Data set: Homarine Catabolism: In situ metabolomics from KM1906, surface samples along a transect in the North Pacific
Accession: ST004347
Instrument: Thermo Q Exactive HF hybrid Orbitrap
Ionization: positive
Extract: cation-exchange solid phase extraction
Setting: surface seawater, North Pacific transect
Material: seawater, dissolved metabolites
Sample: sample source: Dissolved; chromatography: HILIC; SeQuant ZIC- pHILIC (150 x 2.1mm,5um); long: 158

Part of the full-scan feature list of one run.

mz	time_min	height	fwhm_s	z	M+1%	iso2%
154.086	7.28	2.4e4	25	-	-	-
108.927	7.29	2.6e4	24	-	-	-
244.264	7.29	2.6e4	11	-	-	-
174.113	7.29	2.1e4	25	-	-	-
161.096	7.31	6.3e4	115	-	-	-
216.066	7.31	3.5e4	18	-	-	-
180.380	7.32	4.2e4	18	-	-	-
181.646	7.32	4.0e4	23	-	-	-
187.126	7.32	3.7e4	104	-	-	-
150.964	7.32	2.8e4	19	-	-	-
155.107	7.32	2.2e4	92	-	-	-
153.091	7.32	1.8e4	11	-	-	-
133.134	7.34	5.7e4	20	-	-	-
424.264	7.34	4.9e4	252	-	-	-
89.072	7.34	4.8e4	101	-	-	-
360.181	7.34	3.6e4	26	-	-	-
343.154	7.34	2.4e4	9	-	-	-
213.160	7.34	2.2e4	74	-	-	-
166.975	7.34	2.1e4	32	-	-	-
155.118	7.34	2.1e4	49	-	-	-
396.395	7.34	2.0e4	11	-	-	-
206.140	7.36	5.0e4	13	-	-	-
115.948	7.36	4.9e4	21	-	-	-
175.072	7.36	3.7e4	21	-	-	-
123.117	7.36	3.5e4	24	-	-	-
154.050	7.36	2.9e4	38	-	-	-
249.124	7.36	2.6e4	7	-	-	-
97.065	7.36	2.6e4	17	-	-	-
196.081	7.36	2.3e4	8	-	-	-
171.186	7.36	2.2e4	6	-	-	-
145.097	7.36	2.2e4	6	-	-	-
262.144	7.36	1.7e4	11	-	-	-
239.065	7.37	4.2e4	13	-	-	-
202.180	7.37	2.5e4	42	-	-	-
251.223	7.37	2.5e4	45	-	-	-
198.185	7.37	2.4e4	54	-	-	-
106.948	7.37	2.1e4	7	-	-	-
226.180	7.39	7.5e4	178	-	-	-
220.133	7.39	6.8e4	32	-	-	-
150.027	7.39	3.9e4	74	-	-	-
227.289	7.39	3.8e4	21	-	-	-
148.035	7.39	3.4e4	37	-	-	-
382.130	7.39	3.3e4	29	-	-	-
77.039	7.39	3.1e4	30	-	-	-
445.165	7.39	2.7e4	14	-	-	-
148.097	7.39	2.4e4	5	-	-	-
127.075	7.39	2.3e4	15	-	-	-
319.055	7.39	2.1e4	71	-	-	-
286.213	7.39	2.0e4	7	-	-	-
191.111	7.40	5.8e4	11	-	-	-
136.994	7.40	5.0e4	19	-	-	-
163.001	7.40	5.0e4	13	-	-	-
256.059	7.40	4.2e4	25	-	-	-
148.112	7.40	3.5e4	27	-	-	-
227.293	7.40	3.4e4	28	-	-	-
193.095	7.40	3.3e4	68	-	-	-
157.170	7.40	2.8e4	20	-	-	-
332.186	7.40	2.6e4	9	-	-	-
141.963	7.40	2.4e4	10	-	-	-
243.055	7.40	2.4e4	6	-	-	-
154.086	7.40	2.3e4	10	-	-	-
199.127	7.42	4.2e4	23	-	-	-
199.169	7.42	4.0e4	16	-	-	-
355.368	7.42	3.6e4	18	-	-	-
234.134	7.42	2.8e4	9	-	-	-
314.147	7.42	2.5e4	21	-	-	-
82.066	7.42	1.5e4	9	-	-	-
136.022	7.43	6.8e4	18	-	-	-
250.051	7.43	5.2e4	82	-	-	-
144.077	7.43	2.5e4	22	-	-	-
63.064	7.43	2.3e4	55	-	-	-
304.248	7.43	2.3e4	62	-	-	-
88.096	7.43	2.1e4	14	-	-	-
334.311	7.43	2.0e4	7	-	-	-
176.092	7.43	1.8e4	14	-	-	-
144.928	7.45	6.2e4	76	-	-	-
354.099	7.45	4.0e4	32	-	-	-
188.027	7.45	2.5e4	63	-	-	-
117.103	7.46	2.5e4	20	-	-	-
158.081	7.48	2.8e4	12	-	-	-
261.143	7.48	2.0e4	11	-	-	-
125.096	7.48	1.9e4	24	-	-	-
176.139	7.50	2.7e4	7	-	-	-
182.154	7.50	2.5e4	9	-	-	-
193.134	7.50	2.3e4	58	-	-	-
151.097	7.50	2.2e4	37	-	-	-
212.033	7.51	4.6e4	81	-	-	-
98.091	7.51	3.0e4	7	-	-	-
445.165	7.51	2.9e4	30	-	-	-
214.984	7.51	2.4e4	10	-	-	-
188.128	7.51	1.8e4	48	-	-	-
91.051	7.53	3.6e4	6	-	-	-
153.091	7.53	2.7e4	19	-	-	-
62.073	7.53	2.7e4	16	-	-	-
126.066	7.53	2.6e4	50	-	-	-
139.076	7.53	1.5e4	10	-	-	-
112.112	7.53	1.5e4	5	-	-	-
86.097	7.54	4.9e4	21	-	-	-
126.105	7.54	4.3e4	20	-	-	-
204.044	7.54	2.8e4	21	-	-	-
192.123	7.54	2.4e4	15	-	-	-
243.055	7.54	2.3e4	10	-	-	-
208.181	7.54	2.3e4	16	-	-	-
191.128	7.54	1.7e4	16	-	-	-
93.071	7.54	1.7e4	8	-	-	-
136.022	7.56	6.2e4	13	-	-	-
119.084	7.56	4.1e4	15	-	-	-
159.157	7.56	2.1e4	12	-	-	-
556.843	7.56	2.0e4	9	-	-	-
324.217	7.56	2.0e4	72	-	-	-
128.107	7.56	2.0e4	34	-	-	-
170.154	7.56	2.0e4	7	-	-	-
226.211	7.56	1.9e4	37	-	-	-
109.065	7.56	1.9e4	8	-	-	-
196.081	7.56	1.8e4	7	-	-	-
122.060	7.56	1.5e4	43	-	-	-
381.298	7.56	1.5e4	9	-	-	-
155.054	7.57	7.0e4	20	-	-	-
133.072	7.57	3.3e4	19	-	-	-
186.149	7.57	1.8e4	14	-	-	-
160.023	7.57	1.7e4	6	-	-	-
174.113	7.59	2.7e4	92	-	-	-
343.154	7.59	1.9e4	12	-	-	-
108.081	7.60	2.8e4	31	-	-	-
128.071	7.60	1.7e4	5	-	-	-
126.075	7.60	1.5e4	12	-	-	-
232.114	7.60	1.5e4	25	-	-	-
177.063	7.62	2.3e4	14	-	-	-
183.077	7.62	2.2e4	14	-	-	-
249.185	7.62	1.5e4	11	-	-	-
234.918	7.64	3.6e4	68	-	-	-
168.158	7.64	2.2e4	76	-	-	-
142.061	7.64	2.0e4	16	-	-	-
126.092	7.64	1.9e4	4	-	-	-
244.264	7.67	2.0e4	19	-	-	-
133.105	7.67	1.9e4	26	-	-	-
230.065	7.67	1.5e4	4	-	-	-
165.139	7.68	2.0e4	38	-	-	-
279.903	7.70	2.3e4	29	-	-	-
139.112	7.70	1.7e4	39	-	-	-
262.144	7.70	1.7e4	8	-	-	-
180.102	7.70	1.6e4	22	-	-	-
168.946	7.71	5.1e4	35	-	-	-
128.071	7.71	3.1e4	8	-	-	-
100.051	7.71	2.3e4	23	-	-	-
226.108	7.71	2.1e4	16	-	-	-
173.092	7.71	1.9e4	15	-	-	-
170.154	7.71	1.6e4	20	-	-	-
158.097	7.71	1.6e4	6	-	-	-
356.280	7.71	1.5e4	16	-	-	-
340.349	7.73	2.1e4	33	-	-	-
194.068	7.73	2.1e4	9	-	-	-
160.023	7.73	1.8e4	17	-	-	-
89.060	7.73	1.7e4	15	-	-	-
395.920	7.73	1.5e4	10	-	-	-
140.046	7.74	5.5e4	13	-	-	-
142.080	7.74	3.6e4	6	-	-	-
114.067	7.74	1.6e4	15	-	-	-
151.050	7.74	1.6e4	15	-	-	-
98.091	7.76	2.9e4	8	-	-	-
153.077	7.76	1.7e4	23	-	-	-
169.072	7.76	1.7e4	8	-	-	-
425.267	7.76	1.5e4	18	-	-	-
112.087	7.77	3.5e4	52	-	-	-
130.050	7.77	3.3e4	8	-	-	-
242.125	7.77	2.6e4	7	-	-	-
313.176	7.77	1.9e4	30	-	-	-
106.066	7.77	1.8e4	26	-	-	-
227.201	7.77	1.5e4	10	-	-	-
164.092	7.79	2.6e4	14	-	-	-
288.290	7.79	2.2e4	116	-	-	-
191.045	7.79	2.0e4	9	-	-	-
198.128	7.79	1.7e4	7	-	-	-
430.025	7.81	1.7e4	19	-	-	-
136.112	7.81	1.5e4	10	-	-	-
184.134	7.81	1.5e4	12	-	-	-
178.123	7.82	2.6e4	82	-	-	-
239.065	7.82	2.2e4	10	-	-	-
101.060	7.82	2.0e4	54	-	-	-
82.066	7.82	1.9e4	15	-	-	-
268.155	7.84	1.8e4	8	-	-	-
187.108	7.84	1.6e4	8	-	-	-
98.024	7.85	6.4e4	8	-	-	-
92.132	7.85	1.8e4	12	-	-	-
208.170	7.85	1.8e4	5	-	-	-
284.295	7.85	1.5e4	10	-	-	-
170.118	7.85	1.5e4	20	-	-	-
202.108	7.85	1.5e4	17	-	-	-
191.139	7.87	7.3e4	9	-	-	-
116.035	7.87	6.4e4	8	-	-	-
93.138	7.87	5.3e4	22	-	-	-
168.063	7.87	3.3e4	8	-	-	-
129.077	7.87	1.7e4	8	-	-	-
203.103	7.87	1.6e4	17	-	-	-
273.077	7.87	1.6e4	9	-	-	-
105.034	7.87	1.5e4	44	-	-	-
127.050	7.89	7.0e4	4	-	-	-
138.137	7.89	5.4e4	18	-	-	-
141.034	7.89	4.2e4	13	-	-	-
199.085	7.89	3.6e4	9	-	-	-
